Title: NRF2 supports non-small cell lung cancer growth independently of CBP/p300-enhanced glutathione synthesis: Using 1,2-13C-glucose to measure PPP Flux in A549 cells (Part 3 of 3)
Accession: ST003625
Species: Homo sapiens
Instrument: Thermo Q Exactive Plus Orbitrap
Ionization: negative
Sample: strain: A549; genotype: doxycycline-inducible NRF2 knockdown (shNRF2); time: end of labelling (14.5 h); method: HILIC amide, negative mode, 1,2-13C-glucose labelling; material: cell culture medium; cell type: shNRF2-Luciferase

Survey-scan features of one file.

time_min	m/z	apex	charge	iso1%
0.14	112.003	1.4e5	-	-
0.14	125.035	1.4e5	-	-
0.14	111.008	1.4e5	-	-
0.14	145.050	1.3e5	-	-
0.14	82.040	1.2e5	-	-
0.14	153.030	1.2e5	-	-
0.14	103.039	1.2e5	-	-
0.14	117.054	1.2e5	-	-
0.14	139.014	1.1e5	-	-
0.14	132.899	1.1e5	-	-
0.14	247.844	1.1e5	-	-
0.14	181.013	1.1e5	-	-
0.14	130.050	1.1e5	-	-
0.14	74.023	1.0e5	-	-
0.14	141.055	1.0e5	-	-
0.14	137.891	1.0e5	-	-
0.14	166.014	9.9e4	-	-
0.14	102.018	9.7e4	-	-
0.14	93.033	9.2e4	-	-
0.14	140.034	9.2e4	-	-
0.14	128.009	9.2e4	-	-
0.14	141.029	8.9e4	-	-
0.14	139.998	8.8e4	-	-
0.14	154.013	8.7e4	-	-
0.14	115.050	8.7e4	-	-
0.14	130.013	8.5e4	-	-
0.15	134.046	1.0e6	-	-
0.15	560.876	4.6e5	-	-
0.15	346.872	3.0e5	-	-
0.15	169.876	3.0e5	-	-
0.15	85.028	2.7e5	-	-
0.15	348.869	2.2e5	-	-
0.15	562.874	2.0e5	-	-
0.15	249.096	1.8e5	-	-
0.15	370.916	1.4e5	-	-
0.15	129.018	1.3e5	-	-
0.15	126.055	1.2e5	-	-
0.15	169.086	8.9e4	-	-
0.15	130.991	9.3e5	-	-
0.15	248.848	4.6e5	-	-
0.15	143.107	4.2e5	-	-
0.15	154.993	2.1e5	-	-
0.15	197.092	1.6e5	-	-
0.15	99.044	1.3e5	-	-
0.16	119.034	1.3e6	-	-
0.16	134.894	1.3e6	-	-
0.16	117.927	1.3e6	-	-
0.16	120.015	8.2e4	-	-
0.16	69.008	1.3e6	-	-
0.16	73.028	1.1e6	-	-
0.16	101.060	1.0e6	-	-
0.16	156.000	3.2e5	-	-
0.16	119.946	2.4e5	-	-
0.16	128.034	1.3e5	-	-
0.16	111.044	1.1e5	-	-
0.16	143.020	8.5e4	-	-
0.16	369.878	8.2e4	-	-
0.16	119.016	1.4e6	-	-
0.16	167.877	3.7e5	-	-
0.16	155.107	1.5e5	-	-
0.16	369.097	9.7e4	-	-
0.17	135.970	1.1e6	-	-
0.17	135.019	2.7e5	-	-
0.17	302.055	1.8e5	-	-
0.17	159.938	2.0e5	-	-
0.17	114.018	1.4e5	-	-
0.17	144.110	9.2e4	-	-
0.17	100.039	8.8e4	-	-
0.17	169.873	8.4e4	-	-
0.18	87.044	9.2e5	-	-
0.18	249.100	5.2e5	-	-
0.18	143.990	1.0e5	-	-
0.18	127.000	9.8e5	-	-
0.18	130.991	8.3e5	-	-
0.18	278.000	2.3e5	-	-
0.18	116.968	8.8e4	-	-
0.19	85.003	6.3e5	-	-
0.19	86.023	3.2e5	-	-
0.19	328.071	1.7e5	-	-
0.19	220.995	9.0e4	-	-
0.19	268.094	8.6e4	-	-
0.19	119.034	1.6e6	-	-
0.19	117.927	1.4e6	-	-
0.19	72.008	3.8e5	-	-
0.19	127.039	1.6e5	-	-
0.19	188.971	1.4e5	-	-
0.19	237.951	8.4e4	-	-
0.19	125.060	7.9e4	-	-
0.20	425.123	1.7e5	-	-
0.20	266.078	8.9e4	-	-
0.20	269.212	8.5e4	-	-
0.21	248.846	5.0e5	-	-
0.21	169.876	2.9e5	-	-
0.21	142.019	2.7e5	-	-
0.21	116.933	1.7e5	-	-
0.21	197.118	8.0e4	-	-
0.21	119.034	1.4e6	-	-
0.22	117.927	1.4e6	-	-
0.22	99.924	1.8e5	-	-
0.22	201.905	1.1e5	-	-
0.22	116.933	1.6e5	-	-
0.23	313.931	3.9e5	-	-
0.23	217.011	1.8e5	-	-
0.23	129.990	1.0e5	-	-
0.23	398.124	1.0e5	-	-
0.23	102.063	1.0e5	-	-
0.23	119.034	1.5e6	-	-
0.23	117.927	1.5e6	-	-
0.23	134.893	1.1e6	-	-
0.23	249.100	5.1e5	-	-
0.23	62.003	1.3e5	-	-
0.23	72.992	1.6e5	-	-
0.23	116.968	9.8e4	-	-
0.24	248.948	9.9e4	-	-
0.24	248.962	7.8e5	-	-
0.24	169.122	1.4e5	-	-
0.24	298.060	8.9e4	-	-
0.25	117.927	1.6e6	-	-
0.25	119.016	1.2e6	-	-
0.25	115.075	9.3e5	1	13
0.25	116.923	8.2e4	-	-
0.25	63.991	1.2e5	-	-
0.26	135.970	9.2e5	-	-
0.26	248.846	5.0e5	-	-
0.26	100.932	3.0e5	-	-
0.26	159.914	8.7e4	-	-
0.27	60.019	2.3e5	-	-
0.27	60.001	1.5e5	-	-
0.27	99.924	1.4e5	-	-
0.27	127.075	1.3e5	-	-
0.27	129.091	7.3e5	-	-
0.27	61.019	1.8e5	-	-
0.27	112.954	1.1e5	-	-
0.27	281.983	1.1e5	-	-
0.27	158.988	8.6e4	-	-
0.27	178.842	8.2e4	-	-
0.28	156.944	9.2e4	-	-
0.28	116.933	1.5e5	-	-
0.28	211.170	9.7e4	-	-
0.29	141.091	1.4e5	-	-
0.29	354.086	1.3e5	-	-
0.29	116.968	1.1e5	-	-
0.29	119.034	1.6e6	-	-
0.29	249.099	5.2e5	-	-
0.30	135.970	1.1e6	-	-
0.30	119.016	1.3e6	-	-
0.30	250.981	1.2e5	-	-
0.31	134.893	1.2e6	-	-
0.31	116.930	1.8e5	-	-
0.31	126.904	1.8e5	-	-
0.32	169.833	1.1e5	-	-
0.32	115.919	1.7e5	-	-
0.33	165.018	1.3e6	-	-
0.33	248.846	5.3e5	-	-
0.33	327.086	1.3e5	-	-
0.33	178.842	8.7e4	-	-
0.33	119.016	1.3e6	-	-
0.33	91.029	7.3e5	1	7
0.33	248.998	1.2e5	-	-
0.34	99.924	2.1e5	-	-
0.34	314.930	1.8e5	-	-
0.34	82.028	1.6e5	-	-
0.34	171.873	1.1e5	-	-
0.34	331.032	8.1e4	-	-
0.34	348.042	1.1e5	-	-
0.34	249.002	8.1e4	-	-
0.34	394.844	8.2e4	-	-
0.35	69.008	1.5e6	-	-
0.35	249.100	5.3e5	-	-
0.35	116.968	1.3e5	-	-
0.35	604.851	1.0e5	-	-
0.36	60.031	1.5e5	-	-
0.36	116.933	1.6e5	-	-
0.37	129.091	7.3e5	-	-
0.37	99.924	2.1e5	-	-
0.37	132.922	2.1e5	-	-
0.37	173.003	1.9e5	-	-
0.37	248.847	5.4e5	-	-
0.38	235.953	9.5e5	-	-
0.38	118.926	4.5e5	-	-
0.38	119.946	2.8e5	-	-
0.38	60.019	2.3e5	-	-
0.38	134.893	1.2e6	-	-
0.38	158.126	1.0e5	-	-
0.38	288.909	9.9e4	-	-
0.40	99.924	1.9e5	-	-
0.40	61.019	1.6e5	-	-
0.41	249.100	5.4e5	-	-
0.41	60.031	1.3e5	-	-
0.41	142.050	7.9e4	-	-
0.41	119.034	1.6e6	-	-
0.41	69.008	1.2e6	-	-
0.41	292.946	1.3e5	-	-
0.41	105.045	1.3e5	-	-
0.41	116.969	1.2e5	-	-
0.41	134.893	1.2e6	-	-
0.41	116.933	1.5e5	-	-
0.42	130.991	6.9e5	-	-
0.42	166.022	1.6e5	-	-
0.42	209.934	1.1e5	-	-
